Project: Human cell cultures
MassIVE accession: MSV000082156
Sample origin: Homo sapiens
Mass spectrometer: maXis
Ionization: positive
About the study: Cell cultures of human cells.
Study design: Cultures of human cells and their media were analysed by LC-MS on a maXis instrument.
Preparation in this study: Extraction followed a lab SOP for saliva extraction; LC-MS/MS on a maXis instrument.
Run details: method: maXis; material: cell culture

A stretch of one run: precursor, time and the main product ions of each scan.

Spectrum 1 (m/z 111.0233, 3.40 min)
ProductMz | abundance
--- | ---
79.0173 | 0.36
87.0052 | 0.32
88.0084 | 0.92
88.0255 | 0.84
96.0146 | 0.34
97.0109 | 0.33
97.0276 | 0.46
97.9572 | 0.35
99.0143 | 0.39
100.0123 | 0.29
100.0317 | 1.00
100.9476 | 0.06
104.0827 | 0.13
109.0115 | 0.47

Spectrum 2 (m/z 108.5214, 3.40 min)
ProductMz | abundance
--- | ---
90.9506 | 0.16
93.2887 | 0.26
98.0172 | 0.26
98.5119 | 1.00
98.5790 | 0.03
100.5105 | 0.21
108.5201 | 0.26

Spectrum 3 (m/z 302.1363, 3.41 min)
ProductMz | abundance
--- | ---
99.1168 | 0.07
115.0554 | 0.04
139.9962 | 0.07
159.0273 | 0.05
178.0741 | 0.04
194.1042 | 0.07
201.0470 | 0.17
202.0496 | 0.07
203.0648 | 0.05
207.0378 | 0.05
215.0224 | 0.08
236.8435 | 0.05
257.0705 | 1.00
258.0778 | 0.19
262.9938 | 0.05
279.0888 | 0.07
281.9037 | 0.04
283.2663 | 0.06

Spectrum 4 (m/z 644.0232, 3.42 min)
ProductMz | abundance
--- | ---
111.0587 | 0.26
138.0505 | 0.30
185.1404 | 0.40
201.1255 | 0.58
231.0966 | 0.31
234.0097 | 0.34
274.0913 | 0.29
274.9969 | 0.34
297.1088 | 0.33
314.2068 | 0.27
334.1177 | 0.31
338.9367 | 0.24
372.1967 | 0.24
395.6969 | 0.34
529.9193 | 0.26
560.0402 | 0.58
641.1161 | 0.42
644.0157 | 1.00

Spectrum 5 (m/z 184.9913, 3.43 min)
ProductMz | abundance
--- | ---
114.9555 | 0.73
115.9688 | 0.16
121.1061 | 0.15
132.9660 | 0.25
134.9603 | 0.10
140.9947 | 0.23
142.9587 | 0.10
143.9708 | 0.17
143.9943 | 0.09
144.8969 | 0.05
148.9637 | 0.22
157.1288 | 0.20
161.9685 | 1.00
163.1155 | 0.15
167.1019 | 0.15
167.1434 | 0.11
171.9809 | 0.11
179.9820 | 0.72

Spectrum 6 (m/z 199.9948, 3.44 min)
ProductMz | abundance
--- | ---
111.0770 | 0.09
113.9603 | 0.09
117.9376 | 0.14
126.0950 | 0.20
128.9545 | 0.76
129.9511 | 0.30
146.9580 | 0.14
153.1247 | 0.10
153.9592 | 0.33
155.0155 | 0.18
158.9636 | 0.79
159.9667 | 0.14
176.9739 | 1.00

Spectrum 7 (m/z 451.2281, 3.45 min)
ProductMz | abundance
--- | ---
111.0468 | 0.09
129.0533 | 0.04
155.0705 | 0.31
173.0073 | 0.03
173.0802 | 0.69
174.0825 | 0.04
199.0956 | 0.07
217.1060 | 1.00
218.1116 | 0.13
235.1195 | 0.11
261.1314 | 0.12
323.1689 | 0.18
345.1546 | 0.08
346.1595 | 0.03
389.1728 | 0.09
390.1813 | 0.03
433.2056 | 0.54
434.2097 | 0.12

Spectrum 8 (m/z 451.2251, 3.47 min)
ProductMz | abundance
--- | ---
111.0435 | 0.14
155.0715 | 0.28
173.0838 | 0.31
186.9310 | 0.11
199.9195 | 0.14
217.1045 | 1.00
218.1134 | 0.11
235.1207 | 0.11
236.1247 | 0.14
280.9009 | 0.11
291.0335 | 0.12
324.1771 | 0.19
361.2028 | 0.11
429.0364 | 0.14
429.9877 | 0.16
432.8911 | 0.17
433.1970 | 0.48
435.2195 | 0.13

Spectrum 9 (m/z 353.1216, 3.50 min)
ProductMz | abundance
--- | ---
91.0525 | 0.26
115.0194 | 0.18
128.0569 | 0.16
160.0435 | 0.65
174.0590 | 0.48
188.0396 | 0.24
202.9510 | 0.22
203.0202 | 0.17
261.0234 | 1.00
273.0876 | 0.31
307.2638 | 0.21
309.1270 | 0.77
310.1233 | 0.28
311.1119 | 0.19
318.1926 | 0.17
334.2694 | 0.18
335.1015 | 0.34
351.2385 | 0.17

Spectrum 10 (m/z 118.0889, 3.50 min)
ProductMz | abundance
--- | ---
94.9432 | 0.10
115.9661 | 0.09
118.0874 | 1.00

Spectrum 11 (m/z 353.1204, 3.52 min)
ProductMz | abundance
--- | ---
91.0574 | 0.22
92.0664 | 0.32
109.0660 | 0.23
160.0431 | 0.65
174.0595 | 0.81
177.0959 | 0.40
186.0175 | 0.30
261.0268 | 0.30
263.1207 | 0.41
273.1010 | 0.20
274.0947 | 0.26
277.8114 | 0.30
309.1237 | 1.00
310.1326 | 0.49
311.8552 | 0.23
313.1842 | 0.23
351.1815 | 0.27
353.1257 | 0.60

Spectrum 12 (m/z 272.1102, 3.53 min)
ProductMz | abundance
--- | ---
133.0646 | 0.41
135.9662 | 0.34
138.0980 | 0.88
142.0032 | 0.64
207.9675 | 0.30
230.0504 | 0.51
254.0716 | 0.54
255.0795 | 1.00
257.1461 | 0.53
258.0562 | 0.57
270.0915 | 0.50

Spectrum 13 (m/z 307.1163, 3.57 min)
ProductMz | abundance
--- | ---
111.0897 | 0.17
128.0552 | 0.48
154.0285 | 0.24
172.0409 | 0.39
173.0467 | 0.18
174.0570 | 0.14
174.0980 | 0.19
187.0887 | 0.37
189.0705 | 0.49
191.0039 | 0.16
199.9016 | 0.24
238.8810 | 0.18
244.0911 | 0.14
264.1399 | 0.26
283.0441 | 0.18
290.1300 | 0.20
305.2460 | 0.18
307.1128 | 1.00

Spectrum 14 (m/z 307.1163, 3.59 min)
ProductMz | abundance
--- | ---
91.0588 | 0.33
111.0253 | 0.10
111.0911 | 0.16
114.0399 | 0.14
155.0298 | 0.14
172.0450 | 1.00
173.0465 | 0.30
174.0564 | 0.10
187.0854 | 0.35
187.0947 | 0.39
189.0631 | 0.62
202.1094 | 0.19
261.0988 | 0.30
262.8538 | 0.12
263.1195 | 0.12
273.1170 | 0.11
286.0531 | 0.14
289.0945 | 0.10

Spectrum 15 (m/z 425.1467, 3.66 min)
ProductMz | abundance
--- | ---
98.0636 | 0.02
114.0376 | 0.07
116.0729 | 0.03
148.0629 | 0.03
160.0434 | 1.00
161.0436 | 0.09
162.0437 | 0.07
176.0711 | 0.07
189.0736 | 0.02
200.0360 | 0.03
202.0296 | 0.04
217.0644 | 0.20
218.0476 | 0.02
220.0405 | 0.19
266.1045 | 0.15
307.1012 | 0.03
335.1071 | 0.19

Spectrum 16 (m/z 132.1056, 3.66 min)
ProductMz | abundance
--- | ---
100.0141 | 0.23
109.0070 | 0.12
109.9830 | 0.14
111.0206 | 0.28
113.9651 | 0.04
116.9793 | 0.16
120.0245 | 0.22
121.0242 | 0.20
132.1038 | 1.00

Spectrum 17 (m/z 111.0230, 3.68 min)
ProductMz | abundance
--- | ---
100.0334 | 1.00
100.9576 | 0.77
109.0186 | 0.83

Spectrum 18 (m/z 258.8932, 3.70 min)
ProductMz | abundance
--- | ---
87.9460 | 0.17
91.0567 | 0.19
146.0676 | 0.33
148.0771 | 0.40
160.0432 | 0.41
160.9720 | 0.17
162.0207 | 0.18
165.1238 | 0.19
182.0177 | 1.00
191.0226 | 0.24
192.0206 | 0.25
204.0235 | 0.18
215.0211 | 0.17
217.9752 | 0.18
231.0246 | 0.17
244.9936 | 0.21
245.9904 | 0.21
248.9633 | 0.33

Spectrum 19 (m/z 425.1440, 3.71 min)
ProductMz | abundance
--- | ---
114.0369 | 0.06
116.0733 | 0.03
148.0630 | 0.05
160.0436 | 1.00
161.0490 | 0.10
162.0389 | 0.03
176.0741 | 0.09
200.0380 | 0.03
202.0381 | 0.04
217.0633 | 0.25
218.0377 | 0.03
220.0420 | 0.12
221.0457 | 0.03
266.1042 | 0.06
290.0788 | 0.03
335.1067 | 0.21
336.1066 | 0.07
425.1377 | 0.66

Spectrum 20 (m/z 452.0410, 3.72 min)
ProductMz | abundance
--- | ---
118.0899 | 0.38
160.0449 | 0.25
171.9886 | 0.15
176.0672 | 0.13
179.9911 | 0.14
202.1078 | 0.17
203.9730 | 0.13
215.9790 | 0.25
232.9884 | 0.15
234.9739 | 0.13
247.9966 | 0.28
259.9671 | 1.00
277.9792 | 0.34
316.0350 | 0.18
388.0192 | 0.26
390.0388 | 0.34
391.0252 | 0.24
452.0368 | 0.30

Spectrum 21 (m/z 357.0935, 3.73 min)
ProductMz | abundance
--- | ---
152.9866 | 0.04
181.0727 | 0.12
182.0235 | 0.41
182.0704 | 0.04
198.0537 | 0.88
199.0548 | 0.08
239.0800 | 0.05
255.0749 | 0.04
257.0934 | 0.07
261.0190 | 0.45
262.0165 | 0.06
263.0186 | 0.06
273.0898 | 0.19
274.0937 | 0.16
313.0929 | 0.10
329.0938 | 0.05
355.0624 | 0.95
357.0887 | 1.00

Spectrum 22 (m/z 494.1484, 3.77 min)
ProductMz | abundance
--- | ---
123.0826 | 0.10
160.0438 | 1.00
176.0813 | 0.09
286.1112 | 0.10
329.9738 | 0.13
335.0995 | 0.09
336.1202 | 0.10
355.0712 | 0.09
369.7204 | 0.14
405.9910 | 0.11
411.0997 | 0.10
415.2518 | 0.10
415.6580 | 0.13
416.2433 | 0.10
417.2165 | 0.10
426.9997 | 0.11
438.9699 | 0.11
441.1868 | 0.10

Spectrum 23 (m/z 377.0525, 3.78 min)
ProductMz | abundance
--- | ---
99.0790 | 0.04
143.0741 | 0.06
148.0764 | 0.07
187.0987 | 0.07
199.0939 | 0.05
249.1316 | 0.05
262.0291 | 0.05
265.1129 | 0.06
266.8489 | 0.05
273.0717 | 0.06
288.0324 | 0.06
297.1071 | 0.06
315.0943 | 0.04
315.9702 | 0.11
316.1060 | 0.07
331.9725 | 0.06
358.9809 | 0.09
377.0471 | 1.00

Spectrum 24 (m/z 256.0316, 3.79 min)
ProductMz | abundance
--- | ---
113.9648 | 1.00
128.9501 | 0.69
131.9811 | 0.43
139.9986 | 0.46
165.0197 | 0.53
174.0186 | 0.85
175.0467 | 0.47
180.0177 | 0.55
181.0624 | 0.66
215.1004 | 0.49
227.0838 | 0.64
232.0240 | 0.48
233.0344 | 0.86
236.1485 | 0.44
244.0097 | 0.42
245.0206 | 0.45
245.1028 | 0.66
251.0408 | 0.45

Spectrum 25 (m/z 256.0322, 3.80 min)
ProductMz | abundance
--- | ---
95.9547 | 0.23
114.9685 | 0.34
116.9595 | 0.25
128.9521 | 0.27
131.9708 | 0.29
147.9673 | 0.37
179.1076 | 0.23
181.0699 | 0.53
183.0262 | 0.27
190.0748 | 0.26
212.0554 | 0.25
224.0237 | 0.43
227.0985 | 0.48
228.0964 | 0.44
243.0148 | 0.56
244.0870 | 1.00
245.0938 | 0.48
254.0652 | 0.28

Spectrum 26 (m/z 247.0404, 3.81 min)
ProductMz | abundance
--- | ---
119.9207 | 0.60
165.9125 | 0.13
167.9905 | 0.20
172.0054 | 0.18
174.0332 | 0.23
186.0056 | 0.15
189.9737 | 0.17
206.0124 | 0.23
224.0247 | 0.72
224.1347 | 0.20
225.0804 | 0.15
226.0811 | 0.16
231.0427 | 0.18
233.0329 | 1.00
236.0342 | 0.51
243.1594 | 0.15
244.1305 | 0.22
245.0412 | 0.17

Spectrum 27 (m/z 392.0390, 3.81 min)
ProductMz | abundance
--- | ---
118.0909 | 0.19
123.0379 | 0.25
155.0675 | 0.21
184.0488 | 0.18
217.9768 | 0.21
219.1143 | 0.28
228.0219 | 0.18
242.0662 | 0.22
258.0967 | 0.17
261.0298 | 0.27
269.9659 | 0.22
272.0818 | 0.20
273.0872 | 1.00
274.1100 | 0.33
313.2107 | 0.17
316.9312 | 0.27
355.0640 | 0.71
363.0110 | 0.23

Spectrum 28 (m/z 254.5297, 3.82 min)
ProductMz | abundance
--- | ---
93.9589 | 0.37
99.0500 | 0.56
114.9491 | 0.42
131.9722 | 0.54
146.9664 | 0.33
152.0340 | 0.58
181.1460 | 0.43
195.0945 | 0.40
213.9226 | 1.00
215.0874 | 0.88
226.0832 | 0.51
231.8960 | 0.62
233.0040 | 0.46
239.1236 | 0.34
243.0130 | 0.54
244.0943 | 0.63
245.0289 | 0.46
245.0984 | 0.42

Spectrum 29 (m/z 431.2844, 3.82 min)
ProductMz | abundance
--- | ---
107.0704 | 0.32
108.0731 | 0.16
197.0535 | 0.23
220.1697 | 0.65
228.0798 | 0.20
232.0910 | 0.16
244.0863 | 0.15
272.0805 | 0.17
273.0934 | 0.36
307.0092 | 0.20
325.2025 | 0.98
326.2311 | 0.30
327.2076 | 0.17
329.0576 | 0.21
355.0696 | 0.31
369.2401 | 1.00
384.7260 | 0.34
389.7120 | 0.16

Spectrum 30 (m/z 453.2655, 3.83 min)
ProductMz | abundance
--- | ---
160.0730 | 0.37
174.9872 | 0.44
232.0928 | 0.30
243.0762 | 0.27
245.0928 | 0.63
273.0965 | 0.43
293.1497 | 0.31
321.0178 | 0.50
334.0342 | 0.38
343.0085 | 0.40
346.9969 | 0.37
349.0479 | 0.42
365.0370 | 1.00
366.0312 | 0.29
368.0191 | 0.42
391.0299 | 0.36
428.9930 | 0.32
430.9856 | 0.36

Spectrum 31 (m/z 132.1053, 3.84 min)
ProductMz | abundance
--- | ---
86.0959 | 0.11
101.0179 | 0.16
101.0726 | 0.03
120.9654 | 0.12
132.1023 | 1.00

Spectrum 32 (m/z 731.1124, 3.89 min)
ProductMz | abundance
--- | ---
204.0867 | 0.07
257.0901 | 0.07
257.9839 | 0.07
261.0274 | 0.17
268.0048 | 0.07
297.0857 | 0.09
330.0509 | 0.08
355.0628 | 0.37
356.0704 | 0.19
357.0699 | 0.09
377.0454 | 1.00
378.0416 | 0.33
378.8766 | 0.07
379.0274 | 0.08
391.0624 | 0.07
395.0057 | 0.07
554.0571 | 0.08
643.4623 | 0.09

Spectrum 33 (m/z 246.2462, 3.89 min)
ProductMz | abundance
--- | ---
88.0733 | 0.05
137.0249 | 0.04
155.9379 | 0.04
158.9945 | 0.04
174.0284 | 0.05
175.0461 | 0.04
176.0204 | 0.05
180.0550 | 0.03
187.0152 | 0.06
215.0183 | 0.04
223.0172 | 0.04
224.0314 | 0.16
224.1172 | 0.05
233.0240 | 0.11
234.0302 | 0.04
236.0387 | 0.04
243.0239 | 0.13
246.2448 | 1.00

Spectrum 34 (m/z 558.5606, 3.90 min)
ProductMz | abundance
--- | ---
215.0882 | 0.07
245.0979 | 0.14
261.0233 | 0.55
273.0909 | 0.25
273.1540 | 0.05
274.0999 | 0.14
312.1676 | 0.05
345.0126 | 0.11
349.0297 | 0.15
355.0648 | 1.00
356.0650 | 0.05
363.0330 | 0.14
366.0152 | 0.09
382.0208 | 0.08
390.0325 | 0.05
391.0365 | 0.06
426.9920 | 0.10
497.0254 | 0.05

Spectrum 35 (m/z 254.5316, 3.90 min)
ProductMz | abundance
--- | ---
113.9655 | 0.90
131.9721 | 0.45
163.1518 | 0.49
174.0193 | 0.43
201.9250 | 0.53
202.0283 | 0.40
208.8908 | 0.43
215.0946 | 0.39
217.1402 | 0.40
223.0096 | 0.37
226.0790 | 0.83
231.9014 | 0.30
233.0359 | 0.64
234.0102 | 0.37
243.0740 | 0.42
244.1026 | 1.00
245.1026 | 0.79
247.0257 | 0.60

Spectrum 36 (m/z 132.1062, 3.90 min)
ProductMz | abundance
--- | ---
86.0973 | 0.40
87.0996 | 0.07
89.9466 | 0.06
100.0158 | 0.19
109.0202 | 0.12
111.0224 | 0.10
113.9635 | 0.13
120.8438 | 0.05
121.8949 | 0.05
132.1037 | 1.00

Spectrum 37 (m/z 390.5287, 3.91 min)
ProductMz | abundance
--- | ---
231.0773 | 0.26
244.0995 | 0.15
245.1084 | 0.30
255.0775 | 0.26
257.0975 | 0.15
261.0175 | 0.43
273.0883 | 1.00
274.1004 | 0.30
289.0807 | 0.15
345.0327 | 0.27
347.0180 | 0.24
353.0611 | 0.15
354.9866 | 0.17
355.0705 | 0.29
363.0288 | 0.20
365.0302 | 0.19
366.9657 | 0.16
383.0466 | 0.17

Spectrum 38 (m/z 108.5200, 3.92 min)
ProductMz | abundance
--- | ---
88.0021 | 0.06
89.5075 | 0.19
90.5088 | 0.17
98.0155 | 1.00
98.5113 | 0.44
98.5878 | 0.05
108.5214 | 0.26

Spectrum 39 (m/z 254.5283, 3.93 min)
ProductMz | abundance
--- | ---
102.0918 | 0.71
113.9625 | 0.88
114.9526 | 0.57
125.0968 | 0.57
131.9763 | 0.95
146.9622 | 0.97
165.0184 | 0.49
174.0127 | 0.87
181.0616 | 1.00
203.0431 | 0.85
215.0199 | 0.54
226.0859 | 0.53
231.0756 | 0.52
233.0060 | 0.69
237.1876 | 0.65
244.0891 | 0.57
245.0220 | 0.50
245.0945 | 0.70

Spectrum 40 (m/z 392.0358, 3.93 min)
ProductMz | abundance
--- | ---
122.9656 | 0.40
184.0638 | 0.36
197.0543 | 0.48
257.0966 | 0.41
273.0872 | 0.95
274.0933 | 0.37
285.9891 | 0.35
303.0099 | 0.60
303.0320 | 0.43
312.9257 | 0.36
352.9991 | 0.35
355.0637 | 0.78
356.0645 | 0.39
363.0205 | 0.38
369.9625 | 0.46
375.4165 | 0.36
379.0066 | 0.56
392.0348 | 1.00

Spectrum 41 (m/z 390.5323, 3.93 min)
ProductMz | abundance
--- | ---
123.0817 | 0.21
212.8482 | 0.20
216.1068 | 0.24
232.0903 | 0.20
233.0599 | 0.18
243.0739 | 0.18
245.0996 | 0.18
257.0968 | 0.20
261.0206 | 0.35
272.0886 | 0.20
273.0917 | 1.00
274.0981 | 0.27
275.0925 | 0.28
345.0244 | 0.45
345.9881 | 0.19
350.9936 | 0.26
355.0651 | 0.38
383.0228 | 0.20

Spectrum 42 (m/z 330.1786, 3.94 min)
ProductMz | abundance
--- | ---
81.0835 | 0.14
137.1326 | 0.56
177.0215 | 0.32
194.0491 | 1.00
195.0491 | 0.12
221.1945 | 0.05
227.1670 | 0.05
230.9780 | 0.05
235.8812 | 0.05
243.8054 | 0.05
245.8940 | 0.03
293.2153 | 0.06
294.2027 | 0.07
304.9878 | 0.04
312.2640 | 0.12
330.1752 | 0.17

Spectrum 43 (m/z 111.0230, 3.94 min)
ProductMz | abundance
--- | ---
81.9360 | 0.24
86.9429 | 0.13
87.0064 | 0.32
88.0163 | 0.09
91.0085 | 0.55
97.0090 | 0.26
97.9533 | 0.22
98.0072 | 0.17
98.9596 | 0.10
99.0105 | 0.30
99.8857 | 0.08
99.9123 | 0.05
100.0162 | 0.72
101.0612 | 0.10
104.0368 | 0.06
109.0257 | 1.00

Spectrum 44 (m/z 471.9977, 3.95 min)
ProductMz | abundance
--- | ---
202.1134 | 0.41
239.0793 | 0.43
242.0800 | 0.48
244.0805 | 0.46
245.0991 | 0.39
271.0736 | 0.57
272.0906 | 0.56
315.9880 | 0.46
321.9883 | 0.38
355.0623 | 0.62
369.2467 | 0.79
370.9264 | 0.61
392.0358 | 1.00
424.9750 | 0.43
445.0257 | 0.43
450.9767 | 0.42
452.0509 | 0.49
457.5139 | 0.50

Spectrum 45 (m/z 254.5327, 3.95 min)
ProductMz | abundance
--- | ---
113.9715 | 0.78
128.9495 | 0.55
131.9731 | 1.00
146.9581 | 0.87
148.9455 | 0.56
149.0932 | 0.48
169.8742 | 0.56
174.0186 | 0.65
177.0943 | 0.48
208.8813 | 0.93
215.8935 | 0.56
231.9275 | 0.52
235.1339 | 0.56
243.0084 | 0.70
243.0800 | 0.48
244.0908 | 0.95
245.0239 | 0.50
245.1034 | 0.91

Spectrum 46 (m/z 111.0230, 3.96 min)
ProductMz | abundance
--- | ---
88.0251 | 0.31
97.0107 | 1.00
97.8522 | 0.16
98.9602 | 0.31
99.0180 | 0.27
100.0159 | 0.40
100.9168 | 0.11
100.9552 | 0.24
107.0113 | 0.29
111.0211 | 0.33

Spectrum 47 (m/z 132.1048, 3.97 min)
ProductMz | abundance
--- | ---
79.9978 | 0.16
86.0966 | 0.49
91.0180 | 0.09
93.0799 | 0.06
97.0145 | 0.17
101.0939 | 0.04
103.9587 | 0.05
104.8508 | 0.06
107.0409 | 0.04
107.9505 | 0.11
110.0194 | 0.17
110.0918 | 0.05
111.0224 | 0.17
112.0185 | 0.09
112.9645 | 0.10
121.1446 | 0.04
132.1036 | 1.00

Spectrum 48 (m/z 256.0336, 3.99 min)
ProductMz | abundance
--- | ---
117.9617 | 0.18
146.9584 | 0.22
192.9087 | 0.19
196.9086 | 0.27
198.9677 | 0.20
202.8807 | 0.15
213.9211 | 0.63
228.8945 | 0.39
231.9351 | 0.14
233.9000 | 1.00
233.9399 | 0.19
234.8958 | 0.14
236.9033 | 0.14
239.2393 | 0.29
244.0830 | 0.17
246.0972 | 0.20
249.0231 | 0.23
251.9174 | 0.20

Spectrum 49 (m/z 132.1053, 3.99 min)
ProductMz | abundance
--- | ---
86.0971 | 0.27
87.1030 | 0.10
88.0050 | 0.09
100.0148 | 0.19
101.0095 | 0.09
108.0143 | 0.11
109.0229 | 0.09
111.0224 | 0.18
113.9606 | 0.10
115.9667 | 0.05
117.9634 | 0.08
126.9620 | 0.05
132.1034 | 1.00

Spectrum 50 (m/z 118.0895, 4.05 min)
ProductMz | abundance
--- | ---
117.9588 | 0.25
118.0682 | 0.14
118.0878 | 1.00
118.2943 | 0.04

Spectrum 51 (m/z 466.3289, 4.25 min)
ProductMz | abundance
--- | ---
159.1274 | 0.22
161.1307 | 0.25
172.0901 | 0.21
178.1322 | 0.28
184.1000 | 0.31
197.1351 | 0.25
199.1458 | 0.25
207.1176 | 0.25
214.1660 | 0.24
227.1435 | 0.35
295.1968 | 0.26
319.2578 | 0.27
320.2401 | 0.24
412.2892 | 0.70
413.2097 | 0.21
430.2839 | 1.00
431.3063 | 0.55
448.3049 | 0.29

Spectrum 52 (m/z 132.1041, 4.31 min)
ProductMz | abundance
--- | ---
86.0398 | 0.30
86.0995 | 0.06
111.0209 | 0.24
114.9864 | 0.35
115.9692 | 0.34
132.1057 | 1.00

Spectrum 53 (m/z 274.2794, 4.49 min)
ProductMz | abundance
--- | ---
202.0801 | 0.47
207.8788 | 0.48
213.0654 | 0.49
215.0860 | 0.45
226.0758 | 0.68
231.0790 | 0.41
233.9029 | 0.30
236.8661 | 0.43
243.0828 | 0.53
254.9530 | 0.56
255.0826 | 1.00
256.0809 | 0.54
257.2589 | 0.34
272.0904 | 0.28

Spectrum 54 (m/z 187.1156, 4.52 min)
ProductMz | abundance
--- | ---
105.0362 | 0.51
108.0539 | 0.11
109.0635 | 0.14
116.9591 | 0.12
134.9645 | 0.21
144.9868 | 0.17
145.9673 | 0.21
172.0778 | 0.12
187.1127 | 1.00

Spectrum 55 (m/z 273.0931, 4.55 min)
ProductMz | abundance
--- | ---
106.0839 | 0.19
189.8686 | 0.29
192.0469 | 0.27
226.0711 | 0.06
231.8811 | 0.06
254.2465 | 0.13
255.8836 | 0.15
271.0695 | 0.08
273.0927 | 1.00

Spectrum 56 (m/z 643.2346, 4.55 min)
ProductMz | abundance
--- | ---
174.0609 | 0.50
174.0838 | 0.15
189.9651 | 0.09
241.1256 | 0.11
257.1270 | 0.10
283.9015 | 0.11
290.8273 | 0.15
309.1265 | 1.00
310.1261 | 0.33
335.1097 | 0.09
343.7067 | 0.11
420.9238 | 0.13
475.0906 | 0.10
484.1921 | 0.08
492.1630 | 0.11
524.8083 | 0.09
604.6061 | 0.14
610.6299 | 0.09

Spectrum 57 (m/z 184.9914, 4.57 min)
ProductMz | abundance
--- | ---
113.9688 | 0.23
114.9565 | 0.54
116.9524 | 0.43
130.1305 | 0.09
132.9660 | 0.56
138.0878 | 0.34
141.0402 | 0.17
143.9554 | 0.71
145.1196 | 0.16
161.9678 | 1.00
162.0203 | 0.43
166.0641 | 0.29
169.1110 | 0.20
173.9769 | 0.19
178.8761 | 0.08
179.9821 | 0.86
181.1277 | 0.32
181.9794 | 0.21

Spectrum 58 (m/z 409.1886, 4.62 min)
ProductMz | abundance
--- | ---
91.0539 | 0.20
160.0450 | 0.61
171.0554 | 0.16
175.0800 | 0.19
217.0568 | 0.49
218.0755 | 0.21
220.0444 | 0.39
221.8084 | 0.19
228.0043 | 0.19
250.1499 | 0.32
293.8951 | 0.20
319.0886 | 0.20
335.1106 | 0.67
336.1184 | 0.17
341.6657 | 0.30
375.0530 | 0.20
387.8776 | 0.26
409.1825 | 1.00

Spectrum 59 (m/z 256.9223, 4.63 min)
ProductMz | abundance
--- | ---
131.9531 | 0.13
175.9074 | 0.27
187.8691 | 0.35
193.8784 | 0.26
204.8614 | 0.35
207.8769 | 0.25
215.8864 | 0.65
233.8969 | 1.00
251.9093 | 0.05
255.1224 | 0.14

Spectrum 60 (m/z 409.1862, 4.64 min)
ProductMz | abundance
--- | ---
114.0401 | 0.10
133.9393 | 0.11
148.0770 | 0.19
160.0468 | 0.77
161.0593 | 0.08
177.9866 | 0.12
217.0662 | 0.25
220.0348 | 0.15
238.1396 | 0.09
302.0604 | 0.09
318.1046 | 0.12
333.1035 | 0.22
335.1096 | 0.16
360.8930 | 0.12
372.3414 | 0.13
376.3345 | 0.13
403.6877 | 0.07
409.1829 | 1.00

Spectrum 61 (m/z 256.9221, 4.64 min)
ProductMz | abundance
--- | ---
99.0520 | 0.50
117.9600 | 0.36
135.9762 | 0.33
156.8844 | 0.29
192.8705 | 0.38
202.8658 | 0.05
214.9155 | 0.25
215.8870 | 0.58
216.8874 | 0.34
228.8917 | 0.24
233.8978 | 1.00
233.9384 | 0.28
251.9265 | 0.32
252.9127 | 0.25
254.9756 | 0.37

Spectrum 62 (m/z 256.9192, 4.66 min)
ProductMz | abundance
--- | ---
98.0993 | 0.15
105.9182 | 0.04
141.0257 | 0.19
174.8597 | 0.06
192.8839 | 0.12
205.8781 | 0.13
212.8948 | 0.18
215.9252 | 0.15
226.9485 | 0.17
228.1006 | 0.05
233.9006 | 1.00
234.8989 | 0.17
235.8939 | 0.22
238.1889 | 0.16
251.9115 | 0.51
252.9120 | 0.23
253.9187 | 0.15
255.2395 | 0.17

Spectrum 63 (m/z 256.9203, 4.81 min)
ProductMz | abundance
--- | ---
115.9625 | 0.12
156.9904 | 0.13
158.9855 | 0.19
192.8803 | 0.10
192.9065 | 0.12
207.8774 | 0.19
212.8846 | 0.12
215.0235 | 0.17
215.8934 | 0.19
216.8917 | 0.11
223.1176 | 0.17
233.9029 | 1.00
233.9443 | 0.18
234.8992 | 0.11
251.9203 | 0.19
252.9275 | 0.23
253.9019 | 0.35
256.9225 | 0.14

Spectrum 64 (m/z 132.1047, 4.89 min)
ProductMz | abundance
--- | ---
86.0956 | 0.24
87.0980 | 0.28
109.0182 | 0.20
113.9665 | 0.12
115.9697 | 0.19
121.9665 | 0.05
132.1041 | 1.00

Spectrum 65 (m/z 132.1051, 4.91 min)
ProductMz | abundance
--- | ---
86.0964 | 0.53
88.8989 | 0.03
111.0196 | 0.19
132.1035 | 1.00

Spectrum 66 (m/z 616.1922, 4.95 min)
ProductMz | abundance
--- | ---
183.8595 | 0.21
210.0424 | 0.20
231.0863 | 0.21
377.7913 | 0.20
434.9825 | 0.21
483.1219 | 0.21
495.1297 | 0.27
497.1588 | 0.33
498.1313 | 0.49
498.1723 | 0.27
499.1464 | 0.58
515.9240 | 0.25
557.1106 | 0.22
557.1594 | 1.00
558.1709 | 0.55
569.7626 | 0.21
571.2311 | 0.21
614.2085 | 0.43

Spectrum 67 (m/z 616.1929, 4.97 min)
ProductMz | abundance
--- | ---
162.9841 | 0.16
324.8359 | 0.14
409.7904 | 0.14
416.7579 | 0.12
448.2143 | 0.21
493.0255 | 0.16
496.1519 | 0.19
498.1488 | 0.64
499.1466 | 0.40
513.9005 | 0.15
544.1890 | 0.18
550.8354 | 0.13
557.1660 | 1.00
558.1685 | 0.44
559.1788 | 0.20
579.7111 | 0.12
583.0546 | 0.14
614.1870 | 0.54

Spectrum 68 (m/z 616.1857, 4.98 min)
ProductMz | abundance
--- | ---
174.9886 | 0.03
213.1287 | 0.02
258.1114 | 0.03
405.9645 | 0.03
483.1278 | 0.05
485.1486 | 0.03
497.1354 | 0.07
498.1429 | 0.23
499.1512 | 0.04
542.1374 | 0.05
555.1811 | 0.03
557.1605 | 0.29
558.1694 | 0.18
559.1683 | 0.05
573.1480 | 0.02
592.6798 | 0.03
614.1862 | 0.06
616.1780 | 1.00

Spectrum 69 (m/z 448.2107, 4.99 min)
ProductMz | abundance
--- | ---
119.0864 | 0.21
147.0827 | 0.86
148.0812 | 0.19
157.1029 | 0.08
188.9590 | 0.09
191.0859 | 0.08
199.1530 | 0.08
283.0516 | 0.32
284.0602 | 0.09
297.1307 | 0.08
309.2918 | 0.08
359.1535 | 0.22
359.2014 | 0.13
397.2208 | 0.10
403.1483 | 1.00
403.2416 | 0.10
404.1449 | 0.21
448.2041 | 0.30

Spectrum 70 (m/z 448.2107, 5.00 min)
ProductMz | abundance
--- | ---
117.0722 | 0.15
126.0499 | 0.11
135.9703 | 0.12
147.0814 | 0.67
148.0830 | 0.18
219.0672 | 0.14
236.0045 | 0.16
260.9347 | 0.14
283.8596 | 0.14
290.8198 | 0.10
345.0330 | 0.19
375.0002 | 0.11
403.1430 | 1.00
404.8363 | 0.11
409.0692 | 0.11
425.1065 | 0.11
427.1909 | 0.10
446.2972 | 0.15

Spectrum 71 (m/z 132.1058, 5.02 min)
ProductMz | abundance
--- | ---
78.9975 | 0.13
86.0974 | 0.63
87.1020 | 0.12
94.9981 | 0.16
100.0152 | 0.13
103.1403 | 0.05
111.0248 | 0.21
113.9649 | 0.18
114.9637 | 0.12
115.9675 | 0.10
126.9703 | 0.16
132.1031 | 1.00

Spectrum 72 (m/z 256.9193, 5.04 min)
ProductMz | abundance
--- | ---
84.0875 | 0.21
117.9572 | 0.16
133.9793 | 0.14
145.0619 | 0.15
179.9737 | 0.16
185.8761 | 0.12
202.8698 | 0.16
206.8834 | 0.19
210.8770 | 0.10
210.9306 | 0.15
215.8870 | 0.46
225.8891 | 0.17
232.9102 | 0.21
233.8616 | 0.21
233.9032 | 1.00
234.8997 | 0.17
235.8761 | 0.25
251.9096 | 0.55

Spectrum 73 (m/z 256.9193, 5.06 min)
ProductMz | abundance
--- | ---
107.0845 | 0.23
135.0798 | 0.34
199.9090 | 0.26
210.8823 | 0.17
215.8867 | 0.36
225.8873 | 0.23
228.8982 | 0.37
231.0600 | 0.05
232.9954 | 0.27
233.8991 | 1.00
233.9258 | 0.22
235.8719 | 0.24
245.0827 | 0.35
249.8591 | 0.19
251.9093 | 0.67
253.9032 | 0.11
255.1209 | 0.21

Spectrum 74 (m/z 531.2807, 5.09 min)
ProductMz | abundance
--- | ---
83.0488 | 0.02
111.0451 | 0.03
118.0922 | 0.03
119.0864 | 1.00
120.0882 | 0.08
129.0520 | 0.02
133.0656 | 0.21
135.0773 | 0.04
235.1478 | 0.03
247.1336 | 0.02
263.1286 | 0.13
264.1359 | 0.03
307.1187 | 0.04
397.2011 | 0.09
411.1813 | 0.06
412.1841 | 0.02
415.2180 | 0.04
531.2754 | 0.30
